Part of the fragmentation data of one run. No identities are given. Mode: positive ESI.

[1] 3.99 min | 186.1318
163.1151 → 100
186.1341 → 53
181.1263 → 25
145.1024 → 12
164.1155 → 10
153.9611 → 6
84.0493 → 6
128.0938 → 5
171.8385 → 5
180.8493 → 4
157.1224 → 4
117.0730 → 4
182.1260 → 4

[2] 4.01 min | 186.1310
163.1154 → 100
186.1320 → 75
181.1238 → 27
145.1052 → 13
164.1159 → 9
113.0593 → 7
177.0182 → 5

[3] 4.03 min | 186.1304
163.1137 → 100
186.1304 → 86
181.1256 → 22
107.0854 → 6
162.0987 → 6
127.0964 → 6
164.1106 → 6
95.0148 → 6
174.9883 → 6
182.1299 → 6
114.9724 → 5
143.0859 → 5
103.0576 → 5
181.9504 → 4

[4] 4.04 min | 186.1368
163.1152 → 100
181.1244 → 27
145.1049 → 11
164.1170 → 11
127.0942 → 10
182.1288 → 9
128.1027 → 7
115.0578 → 6
97.9683 → 5
163.9647 → 5
107.0495 → 5
100.0630 → 5
170.0605 → 5
167.0816 → 4

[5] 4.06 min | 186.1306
186.1319 → 100
163.1138 → 55
181.1267 → 36
127.0963 → 12
145.1009 → 10
164.1167 → 7
128.0926 → 7
182.9570 → 5
167.1461 → 4
182.1250 → 4
135.0869 → 4
95.0155 → 4
89.0437 → 3
168.1131 → 3

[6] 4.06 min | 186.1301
163.1152 → 100
186.1316 → 72
181.1255 → 31
182.1253 → 9
145.1062 → 9
99.0604 → 6
164.1184 → 6
127.0934 → 5
117.0752 → 5
121.0990 → 4

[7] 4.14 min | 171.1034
171.1002 → 100
111.0469 → 24
119.0298 → 20
148.0153 → 17
130.0026 → 15
130.9702 → 14

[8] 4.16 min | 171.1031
107.0836 → 100
171.1037 → 91
99.0433 → 49
153.0939 → 42
111.0444 → 30
125.0888 → 28
93.0350 → 26
80.0554 → 23
131.1039 → 18
115.0414 → 17
128.0198 → 15
119.0322 → 9

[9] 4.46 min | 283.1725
107.0505 → 100
283.1692 → 85
189.1261 → 41
95.0501 → 17
194.9983 → 14
219.0608 → 12
245.0224 → 12
147.0795 → 10
236.1017 → 10
206.0731 → 9
239.0795 → 7

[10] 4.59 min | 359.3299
240.2313 → 100
359.3289 → 73
241.2334 → 18
141.0553 → 5
167.0320 → 4
120.1044 → 4
187.1163 → 4
133.0328 → 3
241.1511 → 3

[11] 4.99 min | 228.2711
228.2692 → 100
205.0109 → 6
204.9688 → 5
127.1126 → 5
193.9784 → 1

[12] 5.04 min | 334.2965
334.2988 → 100
120.0602 → 16
101.0581 → 15
331.2209 → 14
95.0833 → 12
167.0678 → 12
291.1138 → 10
317.2683 → 10
161.0987 → 10
176.0770 → 10
311.0591 → 9
151.0916 → 9
271.2050 → 9
298.2791 → 7

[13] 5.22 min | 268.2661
268.2639 → 100
119.0501 → 12
249.1524 → 8
168.0449 → 7
250.2560 → 7
238.2431 → 2

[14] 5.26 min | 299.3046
268.2670 → 100
299.3017 → 77
269.2642 → 24
185.0079 → 15
239.2420 → 12
258.2464 → 12
257.2408 → 10
211.2012 → 8
271.2721 → 4

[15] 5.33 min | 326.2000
268.2632 → 100
144.0326 → 41
252.9574 → 32
183.1695 → 26
111.0448 → 23
201.1883 → 21
307.2571 → 21
324.1709 → 18
207.1318 → 14
294.0300 → 5

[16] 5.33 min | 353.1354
353.1369 → 100
183.1691 → 21
331.3038 → 21
351.2088 → 21
99.0782 → 19
96.0897 → 18
184.1735 → 18
213.0499 → 13
329.0938 → 4

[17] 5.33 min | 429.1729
365.1357 → 100
383.1431 → 54
275.1539 → 33
257.1407 → 25
366.1308 → 18
239.1377 → 12
293.1639 → 11
384.1362 → 10
240.1320 → 9
99.0441 → 7
347.1229 → 7
119.0864 → 7
406.1566 → 7
385.1571 → 7

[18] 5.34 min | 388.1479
365.1287 → 100
267.1241 → 81
347.1214 → 40
383.1469 → 35
249.1089 → 35
119.0505 → 32
275.1621 → 31
239.1328 → 30
257.1399 → 24
137.0540 → 23
131.0707 → 21
388.1422 → 14
348.1401 → 12
120.0546 → 12

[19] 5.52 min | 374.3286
255.2281 → 100
237.1143 → 52
119.0507 → 28
267.1631 → 12
292.2025 → 12
241.1028 → 12
105.0468 → 11
330.1948 → 10
271.1062 → 10
238.1231 → 9
304.2450 → 9
350.1742 → 9
256.2305 → 9
172.0682 → 9

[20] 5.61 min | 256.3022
256.3003 → 100
125.1337 → 3
240.2701 → 3
245.0786 → 2
221.1892 → 2
208.9643 → 2
183.1814 → 2
179.0087 → 1
217.1627 → 1
203.0307 → 1
120.0535 → 1
253.1360 → 1

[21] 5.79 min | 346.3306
346.3351 → 100
310.3073 → 10
238.2597 → 7
287.1137 → 7
195.1390 → 7
227.1007 → 7
305.0629 → 6
172.0872 → 6
193.0372 → 5
328.3145 → 5
344.3463 → 5
329.2234 → 4

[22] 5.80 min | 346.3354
346.3308 → 100
328.3194 → 18
313.2479 → 10
302.0010 → 8
271.1618 → 7
174.1303 → 7
216.0025 → 6
139.0728 → 5
305.2000 → 5
284.2907 → 5
310.3215 → 5
287.1876 → 5
285.9311 → 4
310.2112 → 4

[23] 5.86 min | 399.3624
296.2956 → 100
399.3604 → 28
297.3014 → 12

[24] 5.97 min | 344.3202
344.3172 → 100
283.2603 → 28
88.0749 → 12
251.1320 → 12
106.0830 → 12
197.1537 → 10
325.2787 → 8

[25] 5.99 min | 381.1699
381.1677 → 100
211.2093 → 12
259.0898 → 12
212.2036 → 11
214.1316 → 11
105.0736 → 11
362.2710 → 11
340.1426 → 11
199.1461 → 11
223.0723 → 10
177.1084 → 10
183.1059 → 10
379.1971 → 10
379.1407 → 9

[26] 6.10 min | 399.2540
399.2517 → 100
299.1659 → 62
199.0733 → 36
101.0944 → 15
98.9840 → 15
253.1745 → 9
229.1610 → 9
195.1440 → 8
200.0747 → 8
397.2468 → 7
296.9540 → 6
339.1760 → 6
300.1656 → 5
319.2801 → 5

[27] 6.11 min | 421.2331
421.2370 → 100
321.1582 → 14
146.9781 → 6
322.1499 → 6
232.1148 → 5
247.0701 → 5
307.1190 → 4
312.0746 → 4
141.0861 → 3
419.2841 → 2
376.2292 → 2

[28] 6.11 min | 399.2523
299.1657 → 100
399.2544 → 81
199.0752 → 57
300.1614 → 10
200.0699 → 8
343.1935 → 8
345.2877 → 7
296.2912 → 7
342.2106 → 6
395.1955 → 6
311.2314 → 6
397.2259 → 6
283.2756 → 5
325.1779 → 5

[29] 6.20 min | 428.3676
428.3733 → 100
309.2788 → 55
103.0534 → 5
198.8655 → 4
309.2451 → 4
426.2878 → 3
385.1770 → 3
121.0987 → 3
363.2218 → 3
310.2986 → 2
351.3152 → 2
203.1483 → 2
112.9843 → 2
326.8816 → 2

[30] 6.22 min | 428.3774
428.3733 → 100
309.2783 → 71
310.2787 → 18
97.1036 → 5
147.1020 → 4
324.3180 → 3
329.2461 → 3
161.1270 → 3
219.1329 → 3
278.0052 → 3
310.1548 → 3
343.2201 → 3
350.8632 → 2
406.1912 → 2

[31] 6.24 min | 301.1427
301.1444 → 100
173.1315 → 15
267.1615 → 10
245.0770 → 8
242.9538 → 7
267.2018 → 7
299.3475 → 2

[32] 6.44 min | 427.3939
324.3263 → 100
427.3877 → 33
325.3277 → 28

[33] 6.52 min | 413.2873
413.2886 → 100
117.0892 → 7
397.2977 → 6
327.1147 → 6
109.1004 → 5
393.2177 → 5
159.1406 → 5
305.2112 → 4
368.2529 → 4
387.2666 → 4
411.1956 → 4
377.2417 → 3
135.1109 → 3
394.2290 → 3

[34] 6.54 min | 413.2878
413.2914 → 100
97.1012 → 13
207.1321 → 11
353.2871 → 10
188.1179 → 8
411.0837 → 8
213.0538 → 5

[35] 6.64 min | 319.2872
151.0994 → 100
319.2860 → 48
133.0841 → 19
226.0562 → 17
257.2410 → 14
217.1925 → 13
152.1021 → 11
121.1001 → 10
127.1459 → 10
229.0414 → 9

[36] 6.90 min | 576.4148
576.4152 → 100
397.3452 → 18
398.3529 → 16
496.4188 → 15
319.1358 → 8
85.0752 → 8
253.1948 → 7
379.3374 → 7
485.3095 → 7
317.1720 → 6
479.4084 → 6
301.1808 → 6
195.1296 → 5
179.1167 → 5

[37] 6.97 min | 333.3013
151.0958 → 100
333.3029 → 58
175.1072 → 25
209.1579 → 20
256.2293 → 19
129.0478 → 18
214.0394 → 17
165.8692 → 16
183.2043 → 15
238.0256 → 5

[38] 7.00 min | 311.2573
311.2537 → 100
264.1400 → 3
179.1411 → 3
277.2163 → 3
205.0665 → 3
219.1750 → 3
309.1936 → 2
168.0423 → 2
276.8867 → 2
271.2675 → 2
309.2482 → 2
101.0659 → 1
139.9831 → 1

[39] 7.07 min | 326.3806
326.3815 → 100
225.1270 → 9
222.1185 → 8
268.2357 → 7
307.2299 → 6
285.2792 → 5
322.2906 → 4

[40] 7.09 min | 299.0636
299.0649 → 100
283.0329 → 24
266.9930 → 24
174.9872 → 19
284.0442 → 18
256.2655 → 15
248.9884 → 14
268.0009 → 12
190.9974 → 11
255.1145 → 10
269.0116 → 9
256.7548 → 5
111.9182 → 4

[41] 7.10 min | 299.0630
299.0607 → 100
283.0269 → 25
267.0077 → 24
187.1228 → 13
248.9848 → 12
279.2289 → 12
207.0371 → 11
285.0106 → 8
269.9958 → 7
285.2949 → 7
256.2672 → 5

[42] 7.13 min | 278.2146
278.2143 → 100
166.0861 → 52
232.1169 → 10
168.0913 → 5
149.0232 → 5
153.0851 → 5
151.0607 → 3
248.2685 → 2

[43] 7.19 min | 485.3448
485.3464 → 100
405.3614 → 12
133.0838 → 4
237.1447 → 4
483.2578 → 4
406.3755 → 4
219.0968 → 3
109.0971 → 3
195.1266 → 2
385.2043 → 2
463.0689 → 2
406.1153 → 1
479.4316 → 1
443.1852 → 1

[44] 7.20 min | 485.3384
485.3438 → 100
405.3559 → 18
406.3602 → 7
469.3272 → 4
125.0945 → 3
177.1050 → 3
481.1311 → 3
241.1428 → 3
465.2317 → 3
427.1998 → 3
319.0605 → 2
353.2675 → 2
195.1200 → 2
468.3894 → 2

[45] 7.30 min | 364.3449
347.3177 → 100
151.0957 → 58
107.0876 → 13
133.0835 → 13
348.3225 → 13
99.1154 → 10
89.0581 → 9
216.1716 → 9
250.0855 → 9
331.1503 → 9
349.3328 → 8
277.1306 → 8
321.2400 → 6
328.2014 → 6

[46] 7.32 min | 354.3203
354.3178 → 100
331.3049 → 65
332.3066 → 31
313.2935 → 29
265.2485 → 17
145.1021 → 16
117.0730 → 14
125.0779 → 14
272.1425 → 12
97.1047 → 12
349.3163 → 12
351.3167 → 11
295.2836 → 10
319.3003 → 10

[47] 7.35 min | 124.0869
124.0862 → 100
115.9608 → 5

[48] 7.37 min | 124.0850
124.0863 → 100
123.0930 → 15
123.1172 → 10
124.0368 → 8

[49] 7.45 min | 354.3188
331.3032 → 100
354.3172 → 64
313.2917 → 31
332.3051 → 23
314.2944 → 11
117.0716 → 10
99.1091 → 8
131.0893 → 8
139.0780 → 6
108.0542 → 6
333.2975 → 6
349.3049 → 6
96.0214 → 6
113.0758 → 6

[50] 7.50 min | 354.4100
354.4109 → 100
331.3011 → 34
314.3047 → 6
349.3121 → 6
332.3141 → 5
99.0644 → 4
303.2779 → 4
333.2912 → 4
235.1300 → 3
100.0688 → 3
126.1353 → 3
313.2828 → 3
101.0427 → 3
248.2019 → 3

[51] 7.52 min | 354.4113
354.4089 → 100
331.3060 → 12
332.3039 → 10
114.0777 → 4
137.0608 → 4
333.3202 → 4
247.1366 → 3
99.0636 → 3
314.2885 → 3
117.0732 → 3
135.0827 → 3
257.0601 → 3
313.2915 → 3
164.1232 → 3

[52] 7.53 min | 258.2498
95.0879 → 100
89.0575 → 52
103.0772 → 32
96.0877 → 28
97.0652 → 24
133.1106 → 22
153.1271 → 21
167.1388 → 19
177.1450 → 19
187.1654 → 16
181.1760 → 5

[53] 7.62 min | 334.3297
317.3077 → 100
107.0712 → 40
318.3073 → 24
210.0895 → 12
319.3018 → 11
109.8503 → 4

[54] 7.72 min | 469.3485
469.3495 → 100
467.3512 → 11
165.0956 → 8
333.2509 → 7
375.3278 → 6
219.1287 → 6
205.0909 → 6
439.3005 → 5
259.1759 → 5
327.1195 → 5
407.3235 → 4
432.2529 → 4
460.4237 → 4
453.4697 → 4

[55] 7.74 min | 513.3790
513.3752 → 100
117.0865 → 5
493.2804 → 4
186.9559 → 4
454.2201 → 4
371.1949 → 4
223.0942 → 4
398.3504 → 4
148.0901 → 4
453.3392 → 3
229.1024 → 3
381.3006 → 3
395.3054 → 3
477.3275 → 3

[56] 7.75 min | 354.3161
354.3165 → 100
331.3014 → 100
313.2923 → 31
332.3081 → 16
131.0887 → 11
99.0623 → 9
117.0795 → 7
125.1318 → 6
123.0789 → 6
229.1997 → 5
101.0420 → 5
349.3226 → 5
95.0114 → 5
165.0828 → 5

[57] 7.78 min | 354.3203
354.3166 → 100
331.3009 → 58
332.3005 → 18
313.2904 → 15
147.0822 → 8
117.0735 → 7
295.2922 → 6
349.3060 → 6
167.1428 → 5
85.0484 → 4
221.1210 → 4
166.1324 → 3
313.1685 → 3
333.3178 → 3

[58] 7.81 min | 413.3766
395.3612 → 100
109.1034 → 96
219.1733 → 53
267.2693 → 53
127.1173 → 49
159.1233 → 48
213.1753 → 45
199.1503 → 44
273.2320 → 42
233.1982 → 42
329.3298 → 40
91.0514 → 40
171.1146 → 35
111.1152 → 34

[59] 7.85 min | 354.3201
331.3044 → 100
354.3215 → 54
332.3074 → 21
313.2938 → 15
77.0047 → 9
314.2890 → 8
95.0163 → 7
117.0655 → 7
100.0684 → 5
333.3022 → 5
113.1315 → 5
99.0688 → 4
93.0360 → 4
209.0793 → 4

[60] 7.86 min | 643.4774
643.4775 → 100
283.2634 → 12
263.1371 → 5
243.2085 → 4
426.1969 → 4
640.5170 → 4
640.6086 → 4
320.2023 → 4
168.0311 → 4
463.3416 → 4
307.2304 → 4
387.2066 → 4
388.2105 → 4
329.1514 → 4

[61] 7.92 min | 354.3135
331.3056 → 100
354.3176 → 68
332.3100 → 26
313.2960 → 19
314.3008 → 8
293.1497 → 6
333.2988 → 6
223.0991 → 6
117.0754 → 5
165.0943 → 5
217.1576 → 5
173.1127 → 5
172.8598 → 5
240.1335 → 4

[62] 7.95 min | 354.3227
331.3034 → 100
354.3218 → 79
332.3096 → 33
313.2921 → 15
349.3115 → 11
147.0837 → 9
314.2957 → 9
117.0717 → 7
153.0973 → 6
131.0916 → 6
333.3080 → 5
295.2823 → 5
113.1350 → 4
331.2339 → 4

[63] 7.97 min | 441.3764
441.3755 → 100
298.2656 → 12
137.0940 → 11
393.9932 → 9
439.5075 → 9
207.1728 → 9
303.2402 → 9
343.3188 → 9
399.2375 → 9
432.7563 → 9
217.1562 → 8
213.1209 → 8
357.2790 → 8
421.2282 → 8

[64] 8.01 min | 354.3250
331.3056 → 100
313.2988 → 13
139.1499 → 8
350.3262 → 8
183.1408 → 8
167.1051 → 7
99.0649 → 7
117.0743 → 7
125.1322 → 7
333.3064 → 6
336.3068 → 6
154.1037 → 6
147.0769 → 6
165.0985 → 6

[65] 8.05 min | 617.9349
617.9293 → 100
177.1122 → 32
133.0868 → 31
609.4171 → 26
89.0604 → 18
609.9225 → 18
615.4498 → 17
341.3428 → 16
166.0887 → 15
178.1141 → 11
333.1904 → 11
421.2370 → 10
385.3671 → 10
607.4437 → 9

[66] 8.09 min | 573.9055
573.9094 → 100
133.0861 → 93
177.1118 → 61
565.3930 → 48
565.8992 → 37
89.0612 → 34
341.3409 → 22
439.2527 → 21
569.3169 → 20
188.1022 → 19
97.1003 → 15
562.9150 → 14
221.1401 → 13
563.4269 → 12

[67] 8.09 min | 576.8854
576.8892 → 100
573.9036 → 25
177.1109 → 18
133.0870 → 17
574.9109 → 16
574.4114 → 15
565.3981 → 11
565.9001 → 11
569.3105 → 10
341.3487 → 10
188.1018 → 9
221.1372 → 9
566.3901 → 9
333.1884 → 9

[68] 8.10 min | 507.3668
507.3696 → 100
133.0875 → 14
265.1812 → 11
119.0879 → 11
505.3855 → 11
265.1458 → 10
327.1958 → 9
491.3727 → 9
89.0608 → 9
481.2740 → 9
321.2408 → 8
473.3026 → 8
446.3157 → 8
207.1016 → 8

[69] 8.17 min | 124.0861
124.0871 → 100
124.0384 → 11
123.0872 → 8

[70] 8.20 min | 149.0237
149.0260 → 100
121.0313 → 17

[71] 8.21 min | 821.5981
821.5937 → 100
429.2430 → 11
818.6443 → 2
817.6369 → 2
117.0939 → 2
284.2652 → 1
819.6399 → 1
143.0542 → 1
214.1350 → 1
234.1869 → 1
780.2943 → 1
177.1049 → 1
485.2908 → 1
295.1143 → 1

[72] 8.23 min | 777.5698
777.5704 → 100
413.2781 → 4
693.9865 → 3
407.8141 → 2
385.1797 → 2
297.3089 → 2
115.0733 → 2
210.1401 → 2
342.3398 → 1
429.9719 → 1
185.1532 → 1
250.1722 → 1
465.3102 → 1
644.1927 → 1

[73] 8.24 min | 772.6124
772.6133 → 100
133.0869 → 27
177.1196 → 11
414.2671 → 11
341.3417 → 10
386.1872 → 9
329.1686 → 8
255.1267 → 8
189.1200 → 8
385.1799 → 8
135.0913 → 7
756.6101 → 7
437.2545 → 7
385.2300 → 7

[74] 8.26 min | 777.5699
777.5698 → 100
161.1417 → 6
413.2632 → 6
166.1395 → 6
385.1858 → 4
131.0864 → 4
775.5585 → 4
693.9888 → 4
183.0978 → 4
449.3011 → 4
735.4962 → 3
774.6068 → 3
177.1117 → 3
305.1789 → 3

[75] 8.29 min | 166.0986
166.0984 → 100
97.0772 → 26
125.0916 → 24
125.0739 → 22
124.0859 → 22

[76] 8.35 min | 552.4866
535.4573 → 100
552.4925 → 54
552.4829 → 47
283.1804 → 33
536.4714 → 26
377.2299 → 17
537.4727 → 15
89.0611 → 15
210.1016 → 13
235.2043 → 13
211.0418 → 12
166.0910 → 11
193.1503 → 11
245.2207 → 11

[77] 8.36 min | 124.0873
124.0867 → 100
124.0373 → 12
123.0864 → 3
123.9652 → 3

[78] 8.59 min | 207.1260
207.1239 → 100
165.1132 → 63
164.0857 → 19
166.1214 → 19
166.1012 → 18
190.1061 → 17
191.1447 → 12
121.0631 → 7
162.0626 → 3

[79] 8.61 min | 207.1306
165.1130 → 100
166.0966 → 13
149.1000 → 11

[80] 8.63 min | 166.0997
166.0989 → 100
124.0858 → 15
125.0730 → 8
83.0587 → 4
133.9163 → 2

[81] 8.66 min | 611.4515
611.4498 → 100
168.0780 → 3
593.5129 → 3
355.0684 → 2
609.5002 → 2
97.0642 → 2
609.3579 → 2
175.1316 → 2
559.4513 → 2
473.3322 → 2
551.4702 → 2
299.1674 → 2
323.1693 → 2
267.1125 → 2

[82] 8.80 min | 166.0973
166.0998 → 100
124.0878 → 24
85.0434 → 4
150.0650 → 3
120.0781 → 2

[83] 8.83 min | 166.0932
124.0853 → 100
125.0737 → 51
125.0885 → 41
148.0891 → 32
125.0359 → 19

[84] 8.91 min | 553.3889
553.3917 → 100
313.1849 → 36
314.1840 → 21
280.2665 → 6
551.5105 → 5
551.2592 → 4
263.2623 → 4
550.6415 → 4
302.8331 → 4
209.0756 → 3
421.2090 → 3
219.2162 → 3
279.2830 → 3
551.6176 → 3

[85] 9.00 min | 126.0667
125.0857 → 100
126.0672 → 91
126.1701 → 2
125.3840 → 2

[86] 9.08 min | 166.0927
124.0883 → 100
107.0480 → 22
148.0845 → 14
125.0882 → 11
120.0822 → 11
125.0632 → 10
109.0021 → 9

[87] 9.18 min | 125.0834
125.0864 → 100
83.0597 → 10
85.0385 → 7

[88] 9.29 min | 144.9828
144.9814 → 100
121.9674 → 75
100.1134 → 10
102.0719 → 9
104.0490 → 8
123.9671 → 8
103.9517 → 5

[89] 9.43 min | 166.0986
166.0974 → 100
124.0887 → 22
125.0701 → 8
107.0635 → 4

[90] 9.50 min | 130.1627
130.1594 → 100
130.0611 → 28
130.1057 → 9
130.0836 → 9

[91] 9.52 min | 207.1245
207.1269 → 100
165.1138 → 75
148.0813 → 15
167.0859 → 15
162.0945 → 13

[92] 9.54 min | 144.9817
121.9662 → 100
144.9844 → 86
103.9523 → 9
100.9582 → 7
104.0469 → 7
117.9772 → 6

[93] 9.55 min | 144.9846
144.9831 → 100
121.9681 → 98
104.0463 → 42
103.9556 → 23
123.9696 → 19
131.9653 → 11
85.0382 → 9
116.9678 → 7

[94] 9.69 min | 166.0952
124.0871 → 100
81.0464 → 26
120.0836 → 22
125.0886 → 16
124.0449 → 7
124.9594 → 6
125.1135 → 6

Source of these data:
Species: Homo sapiens
MS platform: maXis
Study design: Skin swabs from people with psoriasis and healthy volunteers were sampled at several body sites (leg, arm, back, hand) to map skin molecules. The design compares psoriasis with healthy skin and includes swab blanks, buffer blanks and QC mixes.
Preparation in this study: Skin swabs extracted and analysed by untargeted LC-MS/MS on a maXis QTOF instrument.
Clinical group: healthy
Material: skin swab
Data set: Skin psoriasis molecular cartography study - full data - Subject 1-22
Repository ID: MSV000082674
